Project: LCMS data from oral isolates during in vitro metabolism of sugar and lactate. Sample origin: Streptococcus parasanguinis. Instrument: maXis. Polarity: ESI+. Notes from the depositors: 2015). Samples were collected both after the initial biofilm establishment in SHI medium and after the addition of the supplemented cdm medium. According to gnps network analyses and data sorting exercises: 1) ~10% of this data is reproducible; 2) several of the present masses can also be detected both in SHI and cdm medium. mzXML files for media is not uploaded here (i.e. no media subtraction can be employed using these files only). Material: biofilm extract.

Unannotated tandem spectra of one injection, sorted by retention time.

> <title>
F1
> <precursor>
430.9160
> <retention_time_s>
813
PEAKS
140.910 = 122, 158.970 = 110, 166.132 = 93
171.112 = 95, 181.108 = 73, 209.099 = 73
226.952 = 999, 385.402 = 87, 391.387 = 83
428.238 = 80, 428.378 = 73, 428.444 = 75
429.251 = 81, 429.315 = 105

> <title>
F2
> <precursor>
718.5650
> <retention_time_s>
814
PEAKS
150.131 = 336, 184.073 = 735, 185.078 = 241
226.957 = 251, 575.497 = 999, 576.501 = 389
577.516 = 507, 578.516 = 394, 648.553 = 238
715.636 = 225, 716.523 = 364, 716.622 = 279
716.637 = 220, 718.555 = 653

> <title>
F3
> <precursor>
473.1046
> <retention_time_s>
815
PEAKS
116.054 = 262, 172.115 = 464, 175.118 = 112
200.952 = 157, 246.916 = 100, 334.979 = 100
336.945 = 98, 406.367 = 101, 431.332 = 136
432.987 = 126, 471.106 = 999, 471.331 = 154
471.359 = 168, 473.106 = 932

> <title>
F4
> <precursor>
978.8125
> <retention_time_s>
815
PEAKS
135.003 = 71, 156.139 = 75, 158.970 = 79
226.951 = 189, 233.229 = 70, 352.910 = 79
441.294 = 190, 442.297 = 76, 560.498 = 999
561.503 = 414, 562.523 = 73, 776.563 = 89
912.594 = 78, 974.644 = 124

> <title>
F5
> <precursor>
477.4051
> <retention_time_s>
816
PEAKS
135.002 = 234, 150.125 = 108, 158.965 = 100
169.139 = 111, 202.105 = 97, 228.235 = 90
270.983 = 139, 311.283 = 98, 368.391 = 84
439.136 = 116, 441.294 = 106, 475.324 = 131
475.393 = 131, 477.403 = 999

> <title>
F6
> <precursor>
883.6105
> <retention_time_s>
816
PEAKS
217.105 = 55, 441.297 = 474, 442.299 = 204
461.337 = 83, 463.351 = 213, 464.357 = 133
465.298 = 999, 465.386 = 49, 466.302 = 429
466.535 = 586, 467.301 = 70, 467.538 = 176
468.540 = 79, 883.611 = 51

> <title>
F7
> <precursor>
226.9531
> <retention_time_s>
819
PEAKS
111.118 = 568, 116.968 = 473, 137.121 = 431
142.156 = 452, 143.953 = 463, 155.082 = 400
158.961 = 999, 163.936 = 621, 184.207 = 536
185.117 = 621, 199.120 = 694, 210.110 = 526
225.140 = 442, 225.212 = 621

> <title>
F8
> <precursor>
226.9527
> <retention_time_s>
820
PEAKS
158.963 = 999, 167.178 = 446, 184.203 = 280
195.094 = 400, 197.109 = 333, 209.174 = 273
210.119 = 300, 211.121 = 339, 212.137 = 313
225.137 = 286

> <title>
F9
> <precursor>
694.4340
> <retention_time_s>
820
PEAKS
136.116 = 195, 150.128 = 505, 216.148 = 112
216.925 = 127, 368.094 = 107, 398.157 = 133
424.141 = 999, 425.140 = 347, 426.145 = 124
427.139 = 138, 521.276 = 133, 691.553 = 145
692.496 = 126, 694.432 = 413

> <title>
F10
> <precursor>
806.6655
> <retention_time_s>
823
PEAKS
135.003 = 103, 135.110 = 53, 158.968 = 55
173.078 = 48, 184.072 = 145, 441.296 = 999
442.299 = 281, 443.305 = 73, 587.521 = 49
604.599 = 48, 626.573 = 52, 764.516 = 48
804.554 = 65, 804.600 = 56

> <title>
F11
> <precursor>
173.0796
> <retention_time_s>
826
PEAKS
107.061 = 90, 107.971 = 122, 117.067 = 87
145.073 = 63, 146.088 = 100, 157.089 = 80
158.100 = 83, 160.104 = 58, 173.079 = 999

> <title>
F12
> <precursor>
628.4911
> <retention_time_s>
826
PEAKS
135.104 = 120, 149.016 = 43, 150.127 = 349
151.130 = 62, 199.175 = 46, 204.102 = 41
217.114 = 52, 560.500 = 999, 561.508 = 421
562.499 = 68, 587.526 = 54, 625.558 = 47
626.511 = 56, 626.565 = 109

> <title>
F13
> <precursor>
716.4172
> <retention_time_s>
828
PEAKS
109.105 = 113, 150.126 = 348, 157.146 = 113
184.072 = 407, 195.948 = 110, 575.498 = 152
577.505 = 215, 577.547 = 282, 578.533 = 171
713.567 = 155, 714.404 = 135, 714.574 = 166
714.683 = 130, 716.411 = 999

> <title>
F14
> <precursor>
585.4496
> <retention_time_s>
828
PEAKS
265.961 = 402, 266.273 = 389, 282.286 = 312
331.155 = 312, 413.204 = 312, 549.303 = 321
568.501 = 398, 582.492 = 434, 582.572 = 439
582.606 = 506, 583.429 = 646, 583.485 = 999
583.596 = 393, 585.449 = 949

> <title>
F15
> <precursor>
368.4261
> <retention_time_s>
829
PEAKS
96.087 = 150, 132.988 = 188, 197.970 = 135
216.924 = 141, 252.871 = 115, 264.273 = 150
284.289 = 135, 286.990 = 179, 313.287 = 132
326.212 = 135, 366.133 = 153, 366.316 = 165
366.376 = 176, 368.425 = 999

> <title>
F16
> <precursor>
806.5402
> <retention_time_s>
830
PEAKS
150.127 = 245, 217.104 = 81, 558.482 = 75
738.546 = 999, 739.550 = 435, 740.551 = 180
740.656 = 74, 741.559 = 98, 760.542 = 89
761.526 = 98, 765.524 = 87, 803.545 = 83
803.619 = 77, 804.580 = 163

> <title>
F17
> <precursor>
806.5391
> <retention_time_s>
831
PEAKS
122.099 = 69, 134.101 = 65, 146.983 = 71
150.127 = 184, 184.074 = 99, 512.320 = 69
736.498 = 66, 738.548 = 999, 739.550 = 629
740.553 = 109, 741.538 = 109, 760.529 = 175
803.683 = 90, 806.529 = 72

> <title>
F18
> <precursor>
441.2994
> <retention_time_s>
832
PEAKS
135.005 = 174, 169.103 = 129, 175.060 = 117
215.955 = 124, 267.199 = 124, 283.233 = 126
291.223 = 134, 301.176 = 129, 352.347 = 159
398.361 = 186, 399.364 = 144, 402.134 = 129
439.374 = 999, 441.294 = 617

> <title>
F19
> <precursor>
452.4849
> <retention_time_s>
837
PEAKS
105.068 = 114, 133.011 = 75, 167.995 = 86
216.918 = 91, 226.941 = 73, 228.229 = 145
256.260 = 95, 299.125 = 89, 315.000 = 82
382.185 = 100, 434.350 = 92, 449.383 = 120
450.377 = 151, 452.481 = 999

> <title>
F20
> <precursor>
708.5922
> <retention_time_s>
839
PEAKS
135.011 = 191, 150.129 = 999, 151.131 = 252
185.079 = 188, 216.938 = 197, 226.947 = 270
269.243 = 188, 596.456 = 347, 705.509 = 212
705.560 = 212, 705.602 = 258, 706.477 = 218
706.608 = 433, 708.589 = 415

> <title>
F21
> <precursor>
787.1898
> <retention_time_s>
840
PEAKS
150.127 = 471, 173.083 = 188, 184.074 = 257
217.108 = 292, 226.952 = 179, 764.192 = 888
764.523 = 999, 764.856 = 857, 765.196 = 317
765.530 = 252, 784.188 = 190, 785.538 = 292
785.600 = 175, 785.633 = 246

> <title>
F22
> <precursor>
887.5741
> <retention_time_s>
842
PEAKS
150.129 = 85, 217.099 = 101, 294.938 = 87
356.168 = 75, 603.300 = 233, 659.357 = 88
663.430 = 81, 725.507 = 142, 726.523 = 110
822.647 = 305, 823.632 = 138, 883.695 = 123
885.732 = 149, 887.570 = 999

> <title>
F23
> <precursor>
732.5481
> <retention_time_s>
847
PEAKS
135.110 = 191, 150.127 = 999, 153.160 = 165
172.118 = 317, 184.073 = 260, 498.993 = 186
585.136 = 176, 589.552 = 404, 590.566 = 202
729.589 = 548, 729.650 = 197, 730.578 = 354
730.627 = 260, 732.549 = 763

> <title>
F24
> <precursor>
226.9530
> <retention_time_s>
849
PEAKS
111.116 = 935, 124.119 = 999, 142.125 = 983
143.958 = 809, 157.093 = 825, 158.965 = 714
168.144 = 714, 182.086 = 825, 185.088 = 840
185.204 = 967, 208.169 = 920, 211.110 = 904
212.132 = 856, 225.201 = 904

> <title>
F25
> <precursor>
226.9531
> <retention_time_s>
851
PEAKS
115.099 = 753, 123.110 = 786, 142.158 = 704
158.967 = 638, 184.095 = 999, 184.200 = 868
196.098 = 982, 208.174 = 851, 226.953 = 786

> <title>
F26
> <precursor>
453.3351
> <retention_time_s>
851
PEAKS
143.085 = 107, 149.018 = 156, 187.036 = 999
205.047 = 109, 228.233 = 100, 278.188 = 163
318.998 = 97, 410.994 = 165, 411.353 = 126
450.317 = 187, 450.400 = 102, 451.319 = 129
451.419 = 219, 453.330 = 824

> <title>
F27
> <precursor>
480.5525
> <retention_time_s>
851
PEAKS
116.049 = 109, 212.239 = 109, 226.956 = 111
241.235 = 133, 252.020 = 152, 270.311 = 107
311.212 = 109, 411.316 = 115, 414.317 = 123
442.316 = 148, 453.164 = 109, 477.413 = 185
478.380 = 135, 480.549 = 999

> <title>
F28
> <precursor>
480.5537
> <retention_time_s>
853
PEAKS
129.987 = 112, 145.099 = 136, 151.125 = 100
240.234 = 157, 243.252 = 116, 311.303 = 101
322.355 = 114, 342.886 = 135, 434.972 = 122
439.127 = 109, 459.320 = 109, 477.414 = 216
478.454 = 109, 480.548 = 999

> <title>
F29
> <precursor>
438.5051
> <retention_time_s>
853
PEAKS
135.006 = 48, 163.152 = 79, 186.224 = 67
197.978 = 48, 214.256 = 45, 231.988 = 52
294.223 = 154, 368.349 = 47, 368.984 = 61
401.061 = 53, 411.373 = 64, 423.408 = 47
436.391 = 98, 438.503 = 999

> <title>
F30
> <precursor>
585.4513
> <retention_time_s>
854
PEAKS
135.115 = 54, 150.128 = 129, 151.130 = 78
228.813 = 49, 271.245 = 59, 310.306 = 51
313.200 = 57, 511.389 = 63, 529.399 = 141
530.387 = 53, 582.583 = 70, 583.434 = 103
583.488 = 120, 585.449 = 999

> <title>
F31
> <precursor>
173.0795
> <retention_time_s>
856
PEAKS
135.103 = 78, 158.098 = 124, 160.107 = 104
173.079 = 999

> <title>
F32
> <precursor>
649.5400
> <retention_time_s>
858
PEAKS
150.127 = 999, 232.983 = 147, 253.064 = 142
264.272 = 149, 280.267 = 151, 361.238 = 142
608.547 = 205, 609.502 = 291, 645.630 = 144
646.620 = 219, 647.433 = 262, 647.480 = 271
647.529 = 408, 649.535 = 807

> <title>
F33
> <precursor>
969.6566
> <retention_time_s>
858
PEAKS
158.965 = 138, 226.950 = 229, 424.256 = 159
557.886 = 166, 558.897 = 152, 649.474 = 145
659.351 = 147, 674.538 = 142, 702.469 = 149
789.707 = 138, 901.615 = 203, 965.625 = 184
966.617 = 236, 969.647 = 999

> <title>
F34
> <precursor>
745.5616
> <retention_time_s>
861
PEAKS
137.109 = 146, 150.127 = 606, 151.131 = 228
172.116 = 215, 174.077 = 135, 200.958 = 137
219.172 = 184, 226.953 = 137, 238.044 = 152
703.604 = 139, 742.579 = 205, 743.517 = 152
743.638 = 391, 745.556 = 999

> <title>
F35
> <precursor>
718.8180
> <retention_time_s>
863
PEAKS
135.002 = 340, 150.129 = 999, 151.129 = 237
173.075 = 440, 226.962 = 348, 239.958 = 181
321.702 = 214, 497.281 = 298, 677.557 = 242
715.547 = 234, 715.621 = 300, 716.585 = 234
716.641 = 287, 718.809 = 952

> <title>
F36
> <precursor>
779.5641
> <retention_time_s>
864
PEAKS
100.114 = 65, 150.127 = 502, 151.133 = 73
173.077 = 118, 226.953 = 94, 339.295 = 79
356.304 = 67, 497.303 = 105, 523.321 = 105
735.602 = 105, 775.545 = 103, 776.598 = 86
777.602 = 80, 779.560 = 999

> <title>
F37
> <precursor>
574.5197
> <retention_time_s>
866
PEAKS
134.099 = 157, 150.129 = 267, 302.048 = 103
313.193 = 103, 322.206 = 124, 371.251 = 120
409.254 = 115, 438.784 = 113, 507.441 = 115
551.340 = 120, 556.488 = 100, 572.414 = 152
572.516 = 290, 574.516 = 999

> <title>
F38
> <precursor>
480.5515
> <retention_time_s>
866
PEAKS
109.103 = 51, 134.999 = 45, 185.996 = 40
218.919 = 49, 227.959 = 39, 228.268 = 41
256.303 = 67, 312.313 = 52, 410.035 = 45
441.294 = 42, 455.426 = 39, 477.444 = 50
478.436 = 70, 480.548 = 999

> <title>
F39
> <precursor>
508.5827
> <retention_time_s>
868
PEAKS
216.923 = 65, 226.255 = 61, 240.275 = 67
254.250 = 250, 272.261 = 86, 282.281 = 354
283.281 = 66, 300.294 = 123, 310.304 = 72
316.303 = 64, 469.339 = 114, 505.470 = 62
506.473 = 96, 508.581 = 999

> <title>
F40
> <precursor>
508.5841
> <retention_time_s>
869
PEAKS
150.128 = 101, 226.950 = 69, 254.248 = 132
272.261 = 89, 282.281 = 117, 283.289 = 72
300.288 = 63, 310.308 = 102, 328.323 = 97
441.163 = 67, 469.341 = 122, 506.356 = 77
506.469 = 177, 508.579 = 999

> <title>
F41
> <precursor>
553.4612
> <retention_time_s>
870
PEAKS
226.950 = 83, 254.244 = 73, 264.268 = 248
265.277 = 72, 282.281 = 67, 352.899 = 70
513.407 = 63, 534.523 = 138, 550.436 = 104
550.535 = 86, 550.628 = 741, 551.534 = 107
551.631 = 672, 553.456 = 999

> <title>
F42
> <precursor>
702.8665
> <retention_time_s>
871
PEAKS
136.110 = 239, 150.128 = 686, 151.131 = 185
158.965 = 423, 184.072 = 999, 226.951 = 491
293.210 = 146, 362.922 = 146, 430.916 = 439
498.904 = 164, 563.539 = 529, 564.528 = 202
566.898 = 148, 699.640 = 167
